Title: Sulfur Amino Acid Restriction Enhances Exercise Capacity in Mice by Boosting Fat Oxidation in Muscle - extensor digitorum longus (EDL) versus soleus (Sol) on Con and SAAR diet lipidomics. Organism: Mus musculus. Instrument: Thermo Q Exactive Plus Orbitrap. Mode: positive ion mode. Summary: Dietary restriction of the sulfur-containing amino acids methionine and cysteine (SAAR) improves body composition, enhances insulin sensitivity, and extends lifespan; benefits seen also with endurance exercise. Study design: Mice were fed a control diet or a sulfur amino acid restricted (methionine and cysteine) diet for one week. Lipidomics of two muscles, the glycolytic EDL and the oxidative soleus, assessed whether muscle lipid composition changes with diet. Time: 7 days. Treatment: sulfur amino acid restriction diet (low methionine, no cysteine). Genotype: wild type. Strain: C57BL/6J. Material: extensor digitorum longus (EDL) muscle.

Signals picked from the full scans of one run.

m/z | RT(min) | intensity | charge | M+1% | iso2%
271.206 | 7.12 | 2.2e6 | 1 | 22 | -
271.169 | 7.12 | 1.3e6 | - | - | -
277.032 | 7.12 | 1.2e6 | - | - | -
253.195 | 7.12 | 8.7e5 | - | - | -
292.235 | 7.12 | 7.5e5 | - | - | -
351.253 | 7.12 | 6.0e5 | - | - | -
267.123 | 7.12 | 5.1e5 | - | - | -
497.236 | 7.12 | 4.7e5 | - | - | -
309.148 | 7.12 | 4.5e5 | - | - | -
764.480 | 7.12 | 3.8e5 | - | - | -
575.363 | 7.12 | 3.5e5 | - | - | -
298.347 | 7.14 | 1.1e6 | - | - | -
259.169 | 7.14 | 8.9e5 | - | - | -
628.096 | 7.14 | 4.0e5 | - | - | -
281.174 | 7.16 | 1.4e6 | - | - | -
396.347 | 7.16 | 1.3e6 | 1 | 30 | -
315.135 | 7.16 | 1.3e6 | - | - | -
370.331 | 7.16 | 1.2e6 | - | - | -
261.221 | 7.16 | 9.6e5 | - | - | -
790.589 | 7.16 | 9.3e5 | 1 | 46 | -
342.300 | 7.16 | 7.9e5 | - | - | -
570.379 | 7.16 | 7.7e5 | - | - | -
429.181 | 7.16 | 3.8e5 | - | - | -
322.237 | 7.19 | 1.5e6 | - | - | -
496.312 | 7.19 | 6.7e5 | - | - | -
384.347 | 7.19 | 5.7e5 | - | - | -
886.465 | 7.19 | 4.9e5 | - | - | -
465.246 | 7.19 | 4.5e5 | - | - | -
461.295 | 7.19 | 2.8e5 | - | - | -
285.185 | 7.21 | 2.0e6 | - | - | -
267.174 | 7.21 | 1.9e6 | 1 | 18 | -
343.190 | 7.21 | 1.5e6 | - | - | -
401.217 | 7.21 | 3.6e5 | - | - | -
365.268 | 7.23 | 9.2e5 | - | - | -
363.206 | 7.23 | 8.9e5 | - | - | -
309.242 | 7.23 | 8.3e5 | - | - | -
822.560 | 7.23 | 3.8e5 | - | - | -
408.311 | 7.23 | 3.0e5 | - | - | -
578.390 | 7.23 | 2.8e5 | - | - | -
484.254 | 7.26 | 1.9e6 | 1 | 22 | -
283.169 | 7.26 | 1.7e6 | - | - | -
305.211 | 7.26 | 1.3e6 | - | - | -
259.206 | 7.26 | 5.7e5 | - | - | -
341.269 | 7.26 | 5.3e5 | - | - | -
384.253 | 7.26 | 5.1e5 | - | - | -
361.191 | 7.26 | 4.5e5 | - | - | -
410.269 | 7.26 | 3.9e5 | - | - | -
411.274 | 7.26 | 3.7e5 | - | - | -
425.290 | 7.26 | 3.5e5 | - | - | -
800.548 | 7.26 | 3.1e5 | - | - | -
888.600 | 7.26 | 2.9e5 | - | - | -
524.359 | 7.26 | 2.5e5 | - | - | -
297.206 | 7.26 | 2.5e5 | - | - | -
258.279 | 7.28 | 2.2e6 | 1 | 15 | -
313.216 | 7.28 | 1.9e6 | 1 | 25 | -
307.227 | 7.28 | 1.8e6 | 1 | 22 | -
253.180 | 7.28 | 1.7e6 | - | - | -
440.337 | 7.28 | 1.6e6 | 1 | 26 | -
848.631 | 7.28 | 6.5e5 | - | - | -
332.243 | 7.28 | 5.6e5 | - | - | -
357.203 | 7.28 | 4.2e5 | - | - | -
406.280 | 7.28 | 4.1e5 | - | - | -
597.937 | 7.28 | 3.7e5 | - | - | -
494.286 | 7.28 | 3.3e5 | - | - | -
778.534 | 7.28 | 3.2e5 | - | - | -
768.477 | 7.28 | 3.2e5 | - | - | -
350.233 | 7.28 | 2.8e5 | - | - | -
269.165 | 7.30 | 9.9e5 | - | - | -
498.379 | 7.30 | 6.2e5 | - | - | -
586.395 | 7.30 | 3.7e5 | - | - | -
514.395 | 7.30 | 3.7e5 | - | - | -
496.363 | 7.30 | 3.3e5 | - | - | -
347.185 | 7.30 | 3.0e5 | - | - | -
720.454 | 7.30 | 2.8e5 | - | - | -
422.275 | 7.33 | 8.5e5 | - | - | -
423.214 | 7.33 | 8.4e5 | - | - | -
379.284 | 7.33 | 7.5e5 | - | - | -
556.442 | 7.33 | 7.4e5 | - | - | -
486.379 | 7.33 | 5.7e5 | - | - | -
724.450 | 7.33 | 5.1e5 | - | - | -
542.406 | 7.33 | 4.3e5 | - | - | -
327.253 | 7.33 | 4.1e5 | - | - | -
416.337 | 7.35 | 1.7e6 | 1 | 19 | -
251.164 | 7.35 | 1.5e6 | - | - | -
363.170 | 7.35 | 1.2e6 | - | - | -
468.390 | 7.35 | 1.1e6 | - | - | -
353.268 | 7.35 | 1.0e6 | - | - | -
281.190 | 7.35 | 8.4e5 | - | - | -
636.398 | 7.35 | 8.2e5 | - | - | -
504.353 | 7.35 | 5.8e5 | - | - | -
325.180 | 7.35 | 5.5e5 | - | - | -
600.468 | 7.35 | 4.8e5 | - | - | -
452.337 | 7.35 | 4.3e5 | - | - | -
393.300 | 7.35 | 4.0e5 | - | - | -
660.353 | 7.35 | 3.9e5 | - | - | -
411.310 | 7.35 | 3.7e5 | - | - | -
516.390 | 7.35 | 3.2e5 | - | - | -
572.416 | 7.35 | 3.2e5 | - | - | -
604.406 | 7.35 | 3.2e5 | - | - | -
588.411 | 7.35 | 3.2e5 | - | - | -
326.196 | 7.35 | 3.1e5 | - | - | -
480.405 | 7.35 | 2.8e5 | - | - | -
570.400 | 7.35 | 2.8e5 | - | - | -
341.175 | 7.35 | 2.7e5 | - | - | -
451.305 | 7.35 | 2.6e5 | - | - | -
462.343 | 7.35 | 2.4e5 | - | - | -
382.295 | 7.37 | 2.2e6 | 1 | 21 | -
367.284 | 7.37 | 1.9e6 | 1 | 25 | -
454.389 | 7.37 | 1.7e6 | 1 | 28 | -
361.235 | 7.37 | 1.3e6 | - | - | -
381.300 | 7.37 | 1.2e6 | - | - | -
695.450 | 7.37 | 1.2e6 | 1 | 53 | -
440.373 | 7.37 | 9.9e5 | - | - | -
356.279 | 7.37 | 8.9e5 | - | - | -
512.416 | 7.37 | 8.7e5 | - | - | -
426.358 | 7.37 | 8.3e5 | - | - | -
484.363 | 7.37 | 8.1e5 | - | - | -
384.311 | 7.37 | 7.6e5 | - | - | -
472.363 | 7.37 | 7.1e5 | - | - | -
279.196 | 7.37 | 6.4e5 | - | - | -
468.405 | 7.37 | 6.1e5 | - | - | -
349.237 | 7.37 | 6.1e5 | - | - | -
422.363 | 7.37 | 5.2e5 | - | - | -
369.300 | 7.37 | 5.2e5 | - | - | -
812.428 | 7.37 | 4.9e5 | - | - | -
366.300 | 7.37 | 4.5e5 | - | - | -
349.274 | 7.37 | 4.5e5 | - | - | -
380.316 | 7.37 | 4.4e5 | - | - | -
470.369 | 7.37 | 4.2e5 | - | - | -
393.263 | 7.37 | 4.1e5 | - | - | -
462.269 | 7.37 | 4.0e5 | - | - | -
466.389 | 7.37 | 3.8e5 | - | - | -
562.395 | 7.37 | 3.6e5 | - | - | -
510.379 | 7.37 | 3.5e5 | - | - | -
554.405 | 7.37 | 3.1e5 | - | - | -
517.321 | 7.37 | 3.0e5 | - | - | -
584.416 | 7.37 | 2.9e5 | - | - | -
394.332 | 7.40 | 1.5e6 | 1 | 26 | -
438.358 | 7.40 | 1.3e6 | 1 | 34 | -
261.149 | 7.40 | 1.1e6 | - | - | -
412.342 | 7.40 | 1.1e6 | 1 | 28 | -
311.258 | 7.40 | 9.5e5 | - | - | -
408.347 | 7.40 | 9.3e5 | - | - | -
428.373 | 7.40 | 7.7e5 | - | - | -
420.347 | 7.40 | 7.7e5 | - | - | -
424.363 | 7.40 | 7.0e5 | - | - | -
448.269 | 7.40 | 6.3e5 | - | - | -
377.266 | 7.40 | 6.2e5 | - | - | -
431.243 | 7.40 | 6.0e5 | - | - | -
293.211 | 7.40 | 5.6e5 | - | - | -
906.673 | 7.40 | 5.1e5 | - | - | -
512.395 | 7.40 | 4.7e5 | - | - | -
385.237 | 7.40 | 4.0e5 | - | - | -
334.209 | 7.40 | 4.0e5 | - | - | -
253.143 | 7.40 | 3.8e5 | - | - | -
282.279 | 7.40 | 3.8e5 | - | - | -
598.395 | 7.40 | 3.7e5 | - | - | -
409.295 | 7.40 | 3.6e5 | - | - | -
363.310 | 7.40 | 3.4e5 | - | - | -
602.427 | 7.40 | 3.1e5 | - | - | -
524.395 | 7.40 | 3.1e5 | - | - | -
336.311 | 7.40 | 3.0e5 | - | - | -
614.427 | 7.40 | 3.0e5 | - | - | -
678.443 | 7.40 | 2.9e5 | - | - | -
407.278 | 7.40 | 2.8e5 | - | - | -
255.232 | 7.42 | 8.6e5 | - | - | -
275.237 | 7.42 | 8.3e5 | - | - | -
309.279 | 7.42 | 8.2e5 | - | - | -
291.268 | 7.42 | 8.2e5 | - | - | -
660.490 | 7.42 | 4.3e5 | - | - | -
426.342 | 7.42 | 4.2e5 | - | - | -
380.337 | 7.42 | 4.0e5 | - | - | -
423.310 | 7.42 | 3.3e5 | - | - | -
540.354 | 7.42 | 3.1e5 | - | - | -
423.242 | 7.42 | 3.0e5 | - | - | -
435.279 | 7.42 | 2.6e5 | - | - | -
287.200 | 7.44 | 2.2e6 | 1 | 22 | -
440.268 | 7.44 | 2.1e6 | 1 | 21 | -
598.432 | 7.44 | 2.6e5 | - | - | -
445.223 | 7.44 | 2.6e5 | - | - | -
446.348 | 7.44 | 2.4e5 | - | - | -
371.327 | 7.47 | 1.7e6 | 1 | 20 | -
323.258 | 7.47 | 1.2e6 | 1 | 26 | -
329.175 | 7.47 | 1.1e6 | - | - | -
376.284 | 7.47 | 1.1e6 | - | - | -
350.269 | 7.47 | 6.4e5 | - | - | -
616.463 | 7.47 | 5.6e5 | - | - | -
446.326 | 7.47 | 4.7e5 | - | - | -
382.316 | 7.47 | 4.3e5 | - | - | -
268.263 | 7.47 | 3.4e5 | - | - | -
288.253 | 7.47 | 3.3e5 | - | - | -
257.226 | 7.47 | 2.8e5 | - | - | -
349.237 | 7.47 | 2.5e5 | - | - | -
534.239 | 7.47 | 2.5e5 | - | - | -
307.263 | 7.49 | 1.8e6 | 1 | 23 | -
358.295 | 7.49 | 1.8e6 | 1 | 21 | -
392.316 | 7.49 | 9.5e5 | - | - | -
284.177 | 7.49 | 8.1e5 | - | - | -
406.332 | 7.49 | 7.3e5 | - | - | -
403.202 | 7.49 | 6.5e5 | - | - | -
418.332 | 7.49 | 5.9e5 | - | - | -
708.489 | 7.49 | 5.8e5 | - | - | -
414.358 | 7.49 | 5.8e5 | - | - | -
309.326 | 7.49 | 5.3e5 | - | - | -
364.284 | 7.49 | 5.2e5 | - | - | -
322.238 | 7.49 | 4.7e5 | - | - | -
286.188 | 7.49 | 4.4e5 | - | - | -
468.309 | 7.49 | 3.1e5 | - | - | -
383.279 | 7.49 | 2.9e5 | - | - | -
586.432 | 7.49 | 2.8e5 | - | - | -
674.448 | 7.49 | 2.7e5 | - | - | -
451.342 | 7.49 | 2.3e5 | - | - | -
315.157 | 7.51 | 2.1e6 | 1 | 17 | -
376.233 | 7.51 | 1.9e6 | 1 | 16 | -
267.174 | 7.51 | 1.8e6 | 1 | 19 | -
269.190 | 7.51 | 1.5e6 | 1 | 22 | -
366.264 | 7.51 | 1.4e6 | - | - | -
380.279 | 7.51 | 5.4e5 | - | - | -
468.369 | 7.51 | 5.3e5 | - | - | -
964.715 | 7.51 | 3.8e5 | - | - | -
263.128 | 7.51 | 2.7e5 | - | - | -
327.078 | 7.53 | 2.1e6 | 1 | 19 | -
301.180 | 7.53 | 1.5e6 | 1 | 22 | -
313.180 | 7.53 | 1.4e6 | 1 | 27 | -
338.232 | 7.53 | 1.3e6 | 1 | 18 | -
267.232 | 7.53 | 1.1e6 | - | - | -
483.272 | 7.53 | 1.1e6 | - | - | -
362.269 | 7.53 | 7.4e5 | - | - | -
425.326 | 7.53 | 7.4e5 | - | - | -
572.437 | 7.53 | 7.2e5 | - | - | -
461.289 | 7.53 | 6.9e5 | - | - | -
664.464 | 7.53 | 6.8e5 | 1 | 41 | -
386.326 | 7.53 | 6.2e5 | - | - | -
498.415 | 7.53 | 5.4e5 | - | - | -
568.421 | 7.53 | 2.7e5 | - | - | -
327.159 | 7.56 | 1.3e6 | - | - | -
307.094 | 7.56 | 5.5e5 | - | - | -
285.334 | 7.56 | 5.4e5 | - | - | -
344.186 | 7.56 | 5.1e5 | - | - | -
528.390 | 7.56 | 4.7e5 | - | - | -
363.251 | 7.56 | 4.5e5 | - | - | -
524.431 | 7.56 | 4.4e5 | - | - | -
510.416 | 7.56 | 3.9e5 | - | - | -
321.263 | 7.56 | 3.4e5 | - | - | -
419.243 | 7.56 | 3.2e5 | - | - | -
447.308 | 7.56 | 2.6e5 | - | - | -
325.274 | 7.58 | 1.5e6 | 1 | 23 | -
528.411 | 7.58 | 8.8e5 | 1 | 29 | -
348.238 | 7.58 | 8.3e5 | - | - | -
620.437 | 7.58 | 7.7e5 | 1 | 40 | -
335.258 | 7.58 | 6.8e5 | - | - | -
436.240 | 7.58 | 5.6e5 | - | - | -
347.256 | 7.58 | 4.5e5 | - | - | -
325.180 | 7.58 | 4.5e5 | - | - | -
342.300 | 7.58 | 4.4e5 | - | - | -
471.214 | 7.58 | 3.8e5 | - | - | -
898.611 | 7.58 | 3.1e5 | - | - | -
738.391 | 7.58 | 2.9e5 | - | - | -
360.274 | 7.58 | 2.8e5 | - | - | -
317.151 | 7.58 | 2.8e5 | - | - | -
327.195 | 7.58 | 2.6e5 | - | - | -
422.224 | 7.60 | 8.2e5 | 1 | 26 | -
496.400 | 7.60 | 4.1e5 | - | - | -
540.390 | 7.60 | 4.1e5 | - | - | -
448.240 | 7.60 | 4.0e5 | - | - | -
397.295 | 7.60 | 3.5e5 | - | - | -
427.269 | 7.60 | 3.4e5 | - | - | -
382.331 | 7.60 | 3.3e5 | - | - | -
296.194 | 7.60 | 3.3e5 | - | - | -
484.385 | 7.63 | 1.1e6 | 1 | 24 | -
410.363 | 7.63 | 8.0e5 | 1 | 29 | -
424.378 | 7.63 | 7.2e5 | 1 | 31 | -
251.237 | 7.63 | 5.9e5 | - | - | -
854.584 | 7.63 | 5.7e5 | - | - | -
436.379 | 7.63 | 4.3e5 | - | - | -
576.411 | 7.65 | 7.9e5 | - | - | -
368.352 | 7.65 | 4.2e5 | - | - | -
303.159 | 7.65 | 2.5e5 | - | - | -
277.216 | 7.67 | 1.0e6 | 1 | 22 | -
497.318 | 7.67 | 9.9e5 | - | - | -
298.347 | 7.67 | 8.7e5 | - | - | -
343.154 | 7.67 | 7.7e5 | - | - | -
707.283 | 7.67 | 6.9e5 | - | - | -
341.352 | 7.67 | 5.8e5 | - | - | -
499.315 | 7.67 | 3.3e5 | - | - | -
388.306 | 7.67 | 2.8e5 | - | - | -
346.259 | 7.67 | 2.5e5 | - | - | -
402.358 | 7.67 | 2.3e5 | - | - | -
388.212 | 7.70 | 1.4e6 | 1 | 21 | -
416.243 | 7.70 | 1.1e6 | 1 | 23 | -
440.358 | 7.70 | 1.0e6 | - | - | -
810.558 | 7.70 | 8.1e5 | 1 | 51 | -
532.385 | 7.70 | 7.3e5 | - | - | -
319.263 | 7.70 | 6.9e5 | - | - | -
257.190 | 7.70 | 6.3e5 | - | - | -
526.411 | 7.70 | 4.2e5 | - | - | -
381.110 | 7.70 | 3.4e5 | - | - | -
430.259 | 7.70 | 2.7e5 | - | - | -
498.400 | 7.72 | 1.1e6 | 1 | 25 | 41
302.220 | 7.72 | 1.1e6 | - | - | -
494.325 | 7.72 | 1.1e6 | 1 | 30 | -
674.505 | 7.72 | 3.4e5 | - | - | -
376.321 | 7.72 | 2.9e5 | - | - | -
570.437 | 7.72 | 2.8e5 | - | - | -
448.342 | 7.74 | 1.5e6 | 1 | 28 | -
766.531 | 7.74 | 1.4e6 | 1 | 40 | -
360.238 | 7.74 | 6.3e5 | - | - | -
630.479 | 7.74 | 3.5e5 | - | - | -
270.315 | 7.74 | 3.4e5 | - | - | -
299.141 | 7.74 | 3.3e5 | - | - | -
540.426 | 7.74 | 3.3e5 | - | - | -
434.327 | 7.74 | 3.0e5 | - | - | -
544.421 | 7.74 | 2.8e5 | - | - | -
614.354 | 7.74 | 2.5e5 | - | - | -
360.217 | 7.77 | 1.0e6 | - | - | -
369.204 | 7.77 | 1.0e6 | - | - | -
336.253 | 7.77 | 5.9e5 | - | - | -
343.190 | 7.77 | 5.7e5 | - | - | -
250.188 | 7.77 | 4.8e5 | - | - | -
673.408 | 7.77 | 4.3e5 | 1 | 61 | -
279.174 | 7.77 | 3.1e5 | - | - | -
325.213 | 7.77 | 3.1e5 | - | - | -
327.289 | 7.77 | 2.9e5 | - | - | -
477.217 | 7.77 | 2.7e5 | - | - | -
347.222 | 7.77 | 2.4e5 | - | - | -
722.505 | 7.79 | 1.9e6 | 1 | 44 | -
352.248 | 7.79 | 1.5e6 | 1 | 25 | -
414.300 | 7.79 | 1.1e6 | 1 | 30 | -
341.208 | 7.79 | 1.0e6 | 1 | 24 | -
384.347 | 7.79 | 9.3e5 | 1 | 30 | -
546.285 | 7.79 | 7.9e5 | 1 | 36 | -
488.358 | 7.79 | 7.6e5 | - | - | -
396.332 | 7.79 | 6.1e5 | - | - | -
531.272 | 7.79 | 5.8e5 | - | - | -
360.253 | 7.79 | 4.3e5 | - | - | -
375.253 | 7.79 | 4.1e5 | - | - | -
296.222 | 7.79 | 4.0e5 | - | - | -
556.421 | 7.79 | 3.5e5 | - | - | -
430.353 | 7.79 | 3.4e5 | - | - | -
405.298 | 7.79 | 3.0e5 | - | - | -
530.406 | 7.79 | 3.0e5 | - | - | -
353.151 | 7.79 | 2.8e5 | - | - | -
551.241 | 7.79 | 2.4e5 | - | - | -
426.394 | 7.81 | 1.6e6 | 1 | 22 | -
438.394 | 7.81 | 1.5e6 | 1 | 30 | -
361.271 | 7.81 | 1.0e6 | - | - | -
376.233 | 7.81 | 8.4e5 | - | - | -
309.160 | 7.81 | 7.9e5 | - | - | -
341.305 | 7.81 | 6.5e5 | - | - | -
383.315 | 7.81 | 6.5e5 | - | - | -
363.206 | 7.81 | 6.4e5 | - | - | -
359.258 | 7.81 | 6.3e5 | - | - | -
407.315 | 7.81 | 6.1e5 | - | - | -
440.410 | 7.81 | 5.8e5 | - | - | -
586.453 | 7.81 | 5.6e5 | - | - | -
359.159 | 7.81 | 4.5e5 | - | - | -
514.411 | 7.81 | 4.2e5 | - | - | -
655.397 | 7.81 | 4.2e5 | - | - | -
356.316 | 7.81 | 3.4e5 | - | - | -
604.385 | 7.81 | 2.9e5 | - | - | -
480.405 | 7.81 | 2.8e5 | - | - | -
449.287 | 7.81 | 2.6e5 | - | - | -
333.242 | 7.84 | 5.4e5 | - | - | -
251.154 | 7.84 | 3.9e5 | - | - | -
372.347 | 7.84 | 3.6e5 | - | - | -
369.227 | 7.84 | 2.8e5 | - | - | -
406.243 | 7.84 | 2.5e5 | - | - | -
556.442 | 7.86 | 1.6e6 | 1 | 31 | -
275.201 | 7.86 | 9.7e5 | 1 | 22 | -
251.179 | 7.86 | 7.2e5 | - | - | -
421.232 | 7.86 | 4.2e5 | - | - | -
360.362 | 7.86 | 4.2e5 | - | - | -
351.193 | 7.86 | 3.3e5 | - | - | -
496.421 | 7.86 | 2.7e5 | - | - | -
494.421 | 7.86 | 2.7e5 | - | - | -
435.347 | 7.86 | 2.5e5 | - | - | -
544.340 | 7.88 | 2.1e6 | - | - | -
486.356 | 7.88 | 1.4e6 | 1 | 25 | -
374.290 | 7.88 | 1.1e6 | - | - | -
348.238 | 7.88 | 8.1e5 | - | - | -
542.427 | 7.88 | 7.4e5 | - | - | -
395.316 | 7.88 | 6.7e5 | - | - | -
334.191 | 7.88 | 6.7e5 | - | - | -
498.356 | 7.88 | 6.5e5 | - | - | -
335.279 | 7.88 | 6.4e5 | - | - | -
500.371 | 7.88 | 6.4e5 | - | - | -
271.227 | 7.88 | 5.9e5 | - | - | -
359.212 | 7.88 | 5.9e5 | - | - | -
355.224 | 7.88 | 4.2e5 | - | - | -
776.573 | 7.88 | 4.1e5 | - | - | -
738.443 | 7.88 | 3.9e5 | - | - | -
421.331 | 7.88 | 3.6e5 | - | - | -
516.366 | 7.88 | 3.5e5 | - | - | -
781.448 | 7.88 | 3.5e5 | - | - | -
354.336 | 7.88 | 3.1e5 | - | - | -
708.408 | 7.88 | 3.0e5 | - | - | -
590.322 | 7.88 | 2.9e5 | - | - | -
453.357 | 7.88 | 2.8e5 | - | - | -
346.238 | 7.88 | 2.7e5 | - | - | -
512.301 | 7.91 | 1.6e6 | 1 | 38 | -
